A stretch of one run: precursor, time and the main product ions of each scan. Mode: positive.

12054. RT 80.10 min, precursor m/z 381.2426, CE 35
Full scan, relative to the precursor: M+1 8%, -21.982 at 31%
171.1085  31; 363.2239  999

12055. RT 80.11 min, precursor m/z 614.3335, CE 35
395.1571  352; 443.7812  233; 522.6135  286; 534.5542  245; 541.6741  227; 567.6757  387; 585.4793  263; 595.3416  999; 596.4575  965; 597.2794  472

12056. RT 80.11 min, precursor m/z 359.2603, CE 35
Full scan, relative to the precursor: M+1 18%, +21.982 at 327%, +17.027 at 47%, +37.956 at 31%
105.9704  865; 255.1246  225; 285.1459  225; 300.8517  232; 313.2938  717; 315.2930  285; 318.2574  215; 323.3531  999; 349.7063  338; 350.7773  254

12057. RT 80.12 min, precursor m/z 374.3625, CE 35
122.0288  54; 326.3943  999; 356.3997  582

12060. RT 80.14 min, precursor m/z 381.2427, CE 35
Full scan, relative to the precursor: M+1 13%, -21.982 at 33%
363.2573  999

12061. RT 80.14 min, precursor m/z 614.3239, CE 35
361.1099  433; 395.4658  327; 483.2808  345; 567.4857  326; 570.5273  301; 583.6575  349; 590.5886  408; 595.6058  999; 596.6470  551; 605.0602  328

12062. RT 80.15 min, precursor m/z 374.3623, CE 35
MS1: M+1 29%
118.0611  32; 121.8367  79; 338.3907  91; 356.3912  999; 365.1636  32

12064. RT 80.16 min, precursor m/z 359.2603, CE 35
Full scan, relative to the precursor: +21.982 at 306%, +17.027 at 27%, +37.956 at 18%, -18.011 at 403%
105.9852  32; 247.2313  34; 251.3055  99; 314.3502  53; 323.3085  34; 340.4231  777; 341.2956  999

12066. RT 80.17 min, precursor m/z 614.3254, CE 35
365.3828  137; 385.4088  136; 425.1121  244; 478.6868  206; 500.3188  127; 555.2061  145; 567.8948  425; 590.7227  152; 596.1583  999; 604.9271  259

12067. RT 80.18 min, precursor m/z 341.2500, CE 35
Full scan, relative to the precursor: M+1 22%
109.0834  36; 121.1150  48; 135.0984  42; 136.1403  30; 149.1381  32; 160.9672  33; 248.2717  34; 323.2669  632; 324.3651  999

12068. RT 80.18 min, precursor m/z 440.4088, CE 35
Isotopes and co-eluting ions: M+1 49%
300.2444  102; 340.3800  999; 384.4145  57; 422.1290  54

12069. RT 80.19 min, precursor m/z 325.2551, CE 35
94.9910  31; 109.1257  46; 143.0367  30; 157.0518  32; 195.2133  32; 247.2053  98; 268.1683  290; 269.1728  999; 307.2809  295

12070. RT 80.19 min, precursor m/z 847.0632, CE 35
501.5614  136; 655.7864  270; 720.9741  430; 732.0684  362; 780.9426  279; 801.5273  572; 810.5803  374; 819.3543  167; 822.9296  134; 828.2277  999

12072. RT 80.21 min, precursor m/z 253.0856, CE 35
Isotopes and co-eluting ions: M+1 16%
95.0870  67; 129.0784  168; 151.0678  999; 167.0945  60; 197.0506  167; 210.7987  79; 217.1980  67; 225.0809  144; 235.0841  358; 238.0755  201

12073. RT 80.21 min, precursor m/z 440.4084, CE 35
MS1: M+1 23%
283.3091  210; 340.3746  999; 384.3227  42; 422.2712  46

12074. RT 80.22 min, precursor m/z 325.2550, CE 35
95.0352  31; 171.0802  31; 211.9774  34; 213.1080  39; 247.2407  90; 268.3148  236; 269.2166  999; 289.3043  34; 307.2684  387

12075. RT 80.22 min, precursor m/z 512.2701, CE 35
294.3077  217; 337.7036  290; 380.2672  447; 453.2484  371; 466.1442  226; 476.0899  561; 480.8333  228; 493.7012  999; 494.5629  816; 495.3839  366

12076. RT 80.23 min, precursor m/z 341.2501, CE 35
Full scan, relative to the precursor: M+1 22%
135.0510  40; 146.9182  43; 323.2807  676; 324.2836  999

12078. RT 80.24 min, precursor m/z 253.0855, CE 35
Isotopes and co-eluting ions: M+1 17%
129.0049  119; 150.9707  999; 179.1003  52; 197.0957  129; 207.1959  65; 211.0987  59; 217.2415  101; 225.1412  153; 235.1688  238; 238.1467  243

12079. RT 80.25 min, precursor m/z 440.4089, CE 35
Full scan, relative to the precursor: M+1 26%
283.3536  224; 300.2624  104; 340.3515  999; 384.4009  31; 422.3647  46

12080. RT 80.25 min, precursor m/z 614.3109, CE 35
509.6078  250; 553.7711  303; 560.6818  201; 567.7103  376; 568.4222  238; 570.0458  283; 595.7962  977; 596.6087  999; 597.6376  483; 598.6905  269

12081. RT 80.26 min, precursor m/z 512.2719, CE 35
296.1306  238; 453.2815  305; 458.2866  298; 482.0390  249; 483.4517  234; 489.7344  280; 493.9031  999; 495.5417  355; 499.9966  233; 503.7952  231

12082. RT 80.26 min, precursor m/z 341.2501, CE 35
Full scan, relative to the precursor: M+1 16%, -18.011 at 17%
121.0887  79; 135.0946  49; 147.0667  43; 160.9711  41; 247.1814  60; 248.2493  49; 305.2303  36; 323.2524  717; 324.2814  999

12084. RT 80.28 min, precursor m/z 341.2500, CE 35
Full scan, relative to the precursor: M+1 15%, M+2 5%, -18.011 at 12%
121.0463  33; 134.9958  36; 247.2906  61; 323.2835  999

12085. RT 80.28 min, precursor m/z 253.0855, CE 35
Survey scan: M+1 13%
129.0692  170; 151.0053  999; 152.0321  65; 167.1901  49; 175.1626  67; 197.0218  98; 211.2086  54; 212.0456  84; 225.0643  222; 238.1365  240

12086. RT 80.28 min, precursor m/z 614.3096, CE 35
237.1854  263; 352.7742  367; 526.8965  317; 567.9376  536; 568.6360  350; 581.5245  305; 590.6166  399; 595.5479  999; 596.2572  959; 597.4197  420

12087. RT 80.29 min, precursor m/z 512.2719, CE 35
195.1244  58; 435.9330  100; 437.1745  102; 448.9635  102; 451.4436  106; 452.8012  62; 470.8647  61; 494.1939  999; 495.4881  141; 503.1675  164

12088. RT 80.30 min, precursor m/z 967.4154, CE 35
636.9370  489; 698.7527  298; 842.8901  263; 883.2939  243; 895.9654  547; 932.6271  377; 934.9573  593; 939.4255  422; 948.7089  999; 949.3792  541

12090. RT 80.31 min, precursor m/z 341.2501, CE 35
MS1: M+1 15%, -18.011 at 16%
121.0191  33; 135.0428  40; 247.2210  55; 283.3179  32; 323.2344  999

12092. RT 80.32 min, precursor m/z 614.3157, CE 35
465.4794  121; 509.5728  208; 566.2935  136; 567.5449  180; 568.1851  122; 577.4309  156; 591.2161  170; 595.9992  999; 596.9476  156; 605.7639  176

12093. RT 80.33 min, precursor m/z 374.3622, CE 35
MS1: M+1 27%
122.0630  62; 326.3884  999; 356.4140  510; 357.4263  227

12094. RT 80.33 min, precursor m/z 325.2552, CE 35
95.0707  33; 123.1382  33; 171.1118  34; 184.8433  46; 195.1012  42; 213.0667  43; 247.2675  100; 268.1143  388; 269.1920  999; 307.2846  359

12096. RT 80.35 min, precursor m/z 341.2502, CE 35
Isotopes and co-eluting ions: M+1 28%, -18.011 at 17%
121.0971  41; 135.0094  44; 247.3039  59; 323.2559  999

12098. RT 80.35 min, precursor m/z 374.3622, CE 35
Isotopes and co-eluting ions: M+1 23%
122.0479  125; 339.4217  35; 356.4039  999; 357.4128  311

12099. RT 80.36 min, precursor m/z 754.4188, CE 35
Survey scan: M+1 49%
401.1508  724; 445.3484  331; 489.2518  636; 519.3636  251; 533.3995  415; 708.1621  252; 718.3049  388; 735.7108  506; 736.5583  999; 737.3514  893

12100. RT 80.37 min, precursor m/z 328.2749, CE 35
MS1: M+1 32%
214.1794  55; 228.2089  34; 249.3037  37; 250.1509  85; 282.3387  46; 292.2395  56; 299.9255  45; 309.3436  166; 310.2673  999; 311.2326  35

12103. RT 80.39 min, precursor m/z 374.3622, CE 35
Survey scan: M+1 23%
118.0608  54; 122.0078  126; 312.3254  88; 356.4071  999; 357.4168  403

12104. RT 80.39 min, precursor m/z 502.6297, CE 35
305.1349  227; 327.2598  600; 415.0547  224; 434.8868  285; 440.6596  313; 456.2146  639; 478.6507  230; 484.3594  973; 485.0906  999; 486.3180  361

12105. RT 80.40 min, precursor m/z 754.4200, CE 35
296.1525  314; 370.0584  523; 401.3354  519; 445.1615  762; 693.6746  343; 698.6312  415; 718.1801  405; 724.3438  960; 736.6334  999; 737.5173  667

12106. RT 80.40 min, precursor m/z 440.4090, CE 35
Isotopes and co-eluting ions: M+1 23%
283.2819  251; 300.2586  134; 301.3512  34; 340.3984  999; 341.3489  374; 384.3424  37

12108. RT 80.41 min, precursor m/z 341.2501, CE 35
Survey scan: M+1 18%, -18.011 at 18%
307.2237  37; 314.3697  48; 325.3304  999

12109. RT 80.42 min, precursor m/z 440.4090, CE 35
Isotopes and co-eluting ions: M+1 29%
283.2998  213; 284.3325  44; 300.3301  114; 340.3593  999; 384.3727  59

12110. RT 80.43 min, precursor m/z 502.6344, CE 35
195.0319  148; 327.2772  216; 378.7844  114; 434.3640  95; 456.0370  256; 457.3593  97; 467.3102  109; 483.7265  181; 484.5190  999; 485.5019  255

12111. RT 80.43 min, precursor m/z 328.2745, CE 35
144.0313  40; 213.0119  33; 214.1640  39; 228.2321  40; 250.3049  50; 282.1770  78; 292.1624  41; 300.3455  32; 309.2675  161; 310.2517  999

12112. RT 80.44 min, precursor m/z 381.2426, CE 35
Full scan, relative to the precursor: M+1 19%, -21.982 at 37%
269.1691  44; 295.2267  45; 341.9706  131; 365.4001  999

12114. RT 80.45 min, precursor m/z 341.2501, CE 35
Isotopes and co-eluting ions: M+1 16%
307.1583  31; 314.3825  66; 324.3375  167; 325.3572  999

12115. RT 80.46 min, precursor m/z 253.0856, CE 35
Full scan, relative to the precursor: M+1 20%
128.9649  116; 135.1579  66; 151.0522  999; 152.0117  221; 197.2332  98; 225.1662  215; 235.2299  183; 236.1181  155; 237.0902  85; 238.1274  241

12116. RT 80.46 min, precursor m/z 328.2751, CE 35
143.1287  33; 214.2075  38; 249.1759  34; 250.3041  55; 282.2397  37; 286.8697  51; 292.2931  46; 310.2064  999

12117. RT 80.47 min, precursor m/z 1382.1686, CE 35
1213.3901  717; 1284.1169  840; 1309.8789  576; 1317.3762  242; 1364.1960  999

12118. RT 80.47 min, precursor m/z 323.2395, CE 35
142.9579  140; 167.0869  156; 169.0952  185; 183.0787  192; 185.1944  167; 245.2405  205; 266.9406  180; 287.1369  221; 305.2324  999; 308.3003  167

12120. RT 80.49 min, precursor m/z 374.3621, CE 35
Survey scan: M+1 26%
122.0713  58; 326.3827  999; 356.4052  522

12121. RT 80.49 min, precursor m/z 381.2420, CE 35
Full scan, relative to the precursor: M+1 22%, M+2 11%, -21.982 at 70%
171.0856  41; 363.2372  999

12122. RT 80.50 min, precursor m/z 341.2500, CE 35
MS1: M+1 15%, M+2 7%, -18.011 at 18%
307.3318  57; 325.3125  999

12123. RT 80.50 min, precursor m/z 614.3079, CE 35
309.3420  172; 351.3610  165; 353.2271  206; 425.1863  161; 552.0882  147; 567.7485  534; 578.8791  265; 595.6466  999; 596.4005  544; 597.3448  208

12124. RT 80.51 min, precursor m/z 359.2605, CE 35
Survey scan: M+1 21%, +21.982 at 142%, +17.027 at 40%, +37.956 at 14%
202.2254  34; 265.1923  53; 296.3437  159; 297.3207  45; 313.0838  31; 323.2280  79; 341.2973  999

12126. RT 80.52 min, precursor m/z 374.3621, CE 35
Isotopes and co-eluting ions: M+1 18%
122.0395  49; 294.3250  31; 326.3938  999; 356.3822  556

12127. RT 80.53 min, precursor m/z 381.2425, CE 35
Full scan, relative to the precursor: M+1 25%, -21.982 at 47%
170.9878  33; 335.4061  36; 363.3346  999

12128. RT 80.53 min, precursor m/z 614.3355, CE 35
476.3034  157; 525.3181  242; 550.0382  156; 567.5612  156; 568.5477  263; 569.4693  150; 595.1384  242; 596.3532  999; 597.3059  270; 599.9697  170

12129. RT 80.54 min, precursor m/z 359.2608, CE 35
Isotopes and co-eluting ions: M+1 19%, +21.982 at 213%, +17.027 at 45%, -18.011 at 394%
265.2016  55; 314.3455  47; 323.2894  60; 341.3391  999

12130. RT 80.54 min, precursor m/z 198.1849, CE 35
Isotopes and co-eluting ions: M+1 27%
69.0900  361; 81.0187  484; 82.9351  999; 92.9461  446; 95.0302  621; 96.9723  910; 100.0702  408; 107.0543  460; 110.9965  438; 121.0771  629

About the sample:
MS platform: LTQ-FT (Thermo Fisher Scientific)
This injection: blank injection
Project: LC-MS analysis of parsley
Accession: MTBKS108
